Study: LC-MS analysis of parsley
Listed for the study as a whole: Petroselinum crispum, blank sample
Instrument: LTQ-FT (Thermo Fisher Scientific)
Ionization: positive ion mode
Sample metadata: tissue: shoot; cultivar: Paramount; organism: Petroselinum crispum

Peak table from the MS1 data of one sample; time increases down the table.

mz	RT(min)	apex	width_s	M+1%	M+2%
607.1498	51.56	1.5e4	15	32	-
574.3100	51.60	8.5e4	9	17	-
1088.5523	51.60	8.3e4	11	74	-
902.3868	51.60	7.8e4	15	29	6
470.2980	51.60	5.0e4	13	16	-
427.1465	51.60	4.5e4	11	11	-
821.3700	51.60	4.0e4	9	33	-
887.4316	51.60	3.9e4	13	78	26
868.4488	51.60	3.5e4	13	75	-
873.4341	51.60	3.2e4	17	37	25
717.4311	51.60	2.9e4	13	28	-
559.1901	51.60	2.2e4	11	-	-
587.2946	51.60	1.9e4	15	-	-
1088.0552	51.60	1.7e4	9	-	-
706.3539	51.60	1.6e4	11	-	-
849.4753	51.60	1.6e4	13	52	-
281.1099	51.60	1.5e4	24	32	-
460.1837	51.60	1.4e4	15	-	-
452.1998	51.63	1.1e5	19	31	-
447.2219	51.63	8.7e4	15	11	-
871.4567	51.63	4.9e4	15	29	-
656.3306	51.63	4.8e4	15	12	-
893.4406	51.63	1.8e4	15	48	-
656.8332	51.63	1.8e4	17	-	-
1080.5672	51.63	1.7e4	11	99	-
963.2626	51.67	6.9e4	11	42	10
1045.2531	51.71	4.7e4	15	36	10
478.1519	51.71	4.4e4	24	-	-
823.3025	51.74	1.9e4	13	-	-
407.0835	51.78	9.1e4	13	11	-
699.2901	51.78	4.5e4	13	27	-
716.3171	51.78	2.8e4	13	23	-
993.2752	51.78	1.6e4	15	53	14
449.2402	51.85	7.7e4	13	11	-
416.1935	51.85	2.9e4	16	13	-
317.1971	51.85	1.7e4	16	-	-
955.2815	51.85	1.7e4	13	43	-
287.1864	51.89	3.2e4	14	12	-
487.1964	51.89	1.9e4	16	18	-
429.1408	52.00	6.9e4	16	11	-
